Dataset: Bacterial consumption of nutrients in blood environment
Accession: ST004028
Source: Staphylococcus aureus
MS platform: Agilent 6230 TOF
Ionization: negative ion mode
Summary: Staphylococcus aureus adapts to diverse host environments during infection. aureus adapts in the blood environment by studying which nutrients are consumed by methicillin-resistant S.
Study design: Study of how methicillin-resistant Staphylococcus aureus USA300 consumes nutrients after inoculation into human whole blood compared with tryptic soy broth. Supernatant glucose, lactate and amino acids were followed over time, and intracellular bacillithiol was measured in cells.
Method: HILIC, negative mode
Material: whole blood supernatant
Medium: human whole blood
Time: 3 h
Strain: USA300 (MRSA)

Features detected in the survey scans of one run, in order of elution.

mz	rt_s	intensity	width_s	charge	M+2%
350.112	90	1.3e4	11	-	-
301.879	90	1.2e4	4	-	-
299.880	90	1.0e4	4	-	-
80.209	90	8.6e3	5	-	-
775.333	90	6.9e3	5	-	-
144.030	91	3.7e4	7	-	-
281.019	91	3.0e4	12	-	-
188.990	91	2.7e4	4	-	-
370.081	91	2.7e4	5	-	-
337.060	91	2.6e4	5	-	-
184.018	91	2.4e4	7	-	-
242.116	91	1.8e4	3	-	-
324.089	91	1.6e4	12	-	-
318.046	91	1.6e4	10	-	-
304.056	91	1.1e4	4	-	-
303.999	91	1.1e4	4	-	-
180.835	92	3.5e4	11	-	-
427.180	92	2.5e4	6	-	-
366.110	92	2.3e4	8	-	-
427.105	92	2.2e4	8	-	-
286.982	92	2.1e4	13	-	-
222.789	92	2.1e4	10	-	-
163.055	92	2.1e4	7	-	-
652.361	92	2.0e4	6	-	-
238.986	92	1.9e4	8	-	-
552.985	92	1.9e4	4	-	-
147.037	92	1.9e4	4	-	-
224.788	92	1.8e4	8	-	-
269.128	92	1.7e4	8	-	-
373.079	92	1.4e4	8	-	-
390.097	92	1.3e4	9	-	-
232.045	92	1.1e4	5	-	-
85.028	92	8.6e3	8	-	-
254.981	93	3.6e4	24	-	-
454.131	93	2.8e4	8	-	-
571.255	93	2.6e4	9	-	-
597.181	93	2.5e4	5	-	-
585.268	93	2.1e4	6	-	-
385.072	93	2.0e4	8	-	-
682.335	93	1.6e4	9	-	-
602.893	93	1.3e4	7	-	-
415.106	93	1.1e4	10	-	-
220.791	93	1.1e4	7	-	-
300.047	93	9.9e3	19	-	-
496.173	93	9.6e3	7	-	-
208.016	93	9.2e3	6	-	-
504.917	93	8.6e3	7	-	-
533.216	93	8.1e3	6	-	-
430.103	93	7.8e3	4	-	-
1053.872	94	3.7e4	12	1	-
252.992	94	2.1e4	6	-	-
334.088	94	1.9e4	4	-	-
232.830	94	1.2e4	11	-	-
452.157	94	7.5e3	4	-	-
423.058	95	2.6e4	4	-	-
461.213	95	2.1e4	8	-	-
700.868	95	2.0e4	8	-	-
156.922	95	1.1e4	7	-	-
98.971	95	9.1e3	12	-	-
237.985	96	3.4e4	73	-	-
154.925	96	2.5e4	9	-	-
107.992	96	2.1e4	21	-	-
630.816	96	2.1e4	5	-	-
314.905	96	2.0e4	8	-	-
638.343	96	1.9e4	15	1	-
161.967	96	1.6e4	11	-	-
532.840	96	1.6e4	6	-	-
798.849	96	1.2e4	6	-	-
300.043	96	1.1e4	7	-	-
572.991	96	9.2e3	4	-	-
522.223	96	9.2e3	4	-	-
473.226	96	9.0e3	6	-	-
624.328	97	2.7e4	17	-	-
510.859	97	1.6e4	5	-	-
154.964	97	1.5e4	8	-	-
188.996	97	1.2e4	7	-	-
504.179	97	7.9e3	5	-	-
557.134	98	1.5e4	8	-	-
349.053	98	1.3e4	7	-	-
316.034	98	1.1e4	5	-	-
430.094	98	6.9e3	6	-	-
369.068	99	3.3e4	5	-	-
482.933	99	3.2e4	16	-	-
346.080	99	2.8e4	5	-	-
321.038	99	2.8e4	4	-	-
322.993	99	2.4e4	4	-	-
556.258	99	2.4e4	9	-	-
678.888	99	2.2e4	16	-	-
287.048	99	2.2e4	10	-	-
596.885	99	1.3e4	13	-	-
351.067	99	1.2e4	8	-	-
517.215	99	1.2e4	8	-	-
302.023	99	1.1e4	8	-	-
284.045	99	9.4e3	10	-	-
79.957	99	9.3e3	9	-	-
468.152	99	9.1e3	5	-	-
1057.895	100	3.5e4	134	1	-
453.033	100	2.8e4	10	-	-
597.290	100	2.4e4	16	1	-
366.105	100	2.0e4	4	-	-
619.285	100	1.7e4	10	-	-
1017.972	100	1.6e4	12	-	-
382.097	100	1.4e4	11	-	-
474.112	100	1.4e4	8	-	-
595.284	100	1.4e4	8	-	-
1045.991	100	1.4e4	5	-	-
787.316	100	1.2e4	4	-	-
249.969	100	1.2e4	14	-	-
413.088	100	1.1e4	10	-	-
233.946	100	9.8e3	7	-	-
453.124	100	9.7e3	7	-	-
629.023	100	9.3e3	4	-	-
1038.003	100	7.2e3	7	-	-
439.016	101	3.3e4	10	-	-
549.091	101	3.0e4	9	-	-
641.076	101	2.8e4	5	-	-
484.101	101	2.5e4	9	-	-
500.971	101	1.6e4	13	-	-
753.396	101	1.1e4	13	-	-
717.114	101	1.0e4	4	-	-
523.085	101	9.8e3	5	-	-
748.940	101	9.5e3	5	-	-
142.927	102	3.2e4	6	-	-
719.204	102	2.7e4	8	-	-
146.921	102	2.6e4	6	-	-
839.162	102	1.9e4	8	-	-
686.177	102	1.3e4	8	-	-
937.139	102	1.0e4	5	-	-
650.960	103	2.9e4	8	-	-
552.987	103	1.6e4	6	-	-
721.011	103	1.2e4	4	-	-
359.110	104	3.1e4	8	-	-
387.076	104	2.7e4	17	-	-
670.313	104	1.3e4	9	-	-
348.086	104	1.3e4	5	-	-
588.244	104	9.3e3	9	-	-
333.061	105	3.7e4	14	-	-
610.313	105	3.2e4	12	-	-
375.019	105	3.1e4	8	-	-
353.081	105	2.9e4	9	-	-
596.291	105	2.7e4	9	-	-
428.094	105	2.5e4	6	-	-
642.302	105	2.3e4	7	-	-
368.096	105	2.2e4	18	-	-
382.100	105	2.2e4	8	-	-
656.312	105	2.0e4	9	1	-
485.223	105	1.9e4	10	-	-
369.075	105	1.9e4	8	-	-
440.141	105	1.8e4	12	-	-
602.250	105	1.8e4	15	-	-
471.202	105	1.6e4	8	-	-
375.105	105	1.5e4	9	-	-
481.075	105	1.5e4	6	-	-
389.081	105	1.5e4	15	-	-
611.308	105	1.4e4	12	-	-
360.069	105	1.4e4	4	-	-
616.277	105	1.3e4	8	-	-
458.116	105	1.2e4	13	-	-
793.407	105	1.2e4	22	-	-
625.327	105	1.1e4	13	-	-
530.241	105	1.0e4	9	-	-
739.382	105	9.6e3	10	-	-
530.998	105	9.5e3	4	-	-
180.049	106	2.9e4	11	-	-
407.120	106	2.2e4	10	-	-
376.091	106	2.1e4	8	-	-
377.054	106	2.0e4	4	-	-
275.044	106	1.9e4	5	-	-
290.086	106	1.9e4	9	-	-
129.019	106	1.8e4	10	-	-
398.106	106	1.6e4	17	-	-
175.023	106	1.4e4	10	-	-
303.038	106	1.3e4	5	-	-
213.008	106	1.3e4	5	-	-
449.177	106	9.4e3	9	-	-
295.125	106	9.1e3	12	-	-
774.330	107	3.5e4	12	1	-
668.351	107	3.1e4	11	1	-
321.023	107	3.1e4	6	-	-
471.132	107	2.6e4	10	-	-
473.110	107	2.6e4	4	-	-
581.989	107	2.4e4	6	-	-
549.240	107	2.3e4	29	1	-
466.179	107	2.2e4	22	-	-
223.042	107	2.1e4	5	-	-
244.989	107	2.0e4	4	-	-
158.949	107	1.8e4	8	-	-
140.992	107	1.8e4	12	-	-
454.119	107	1.7e4	8	-	-
447.196	107	1.7e4	7	-	-
103.002	107	1.7e4	8	-	-
221.952	107	1.7e4	5	-	-
317.058	107	1.6e4	6	-	-
475.108	107	1.6e4	10	-	-
80.916	107	1.5e4	7	-	-
455.118	107	1.5e4	7	-	-
245.037	107	1.3e4	4	-	-
212.922	107	1.3e4	4	-	-
323.162	107	1.2e4	7	-	-
210.030	107	1.2e4	8	-	-
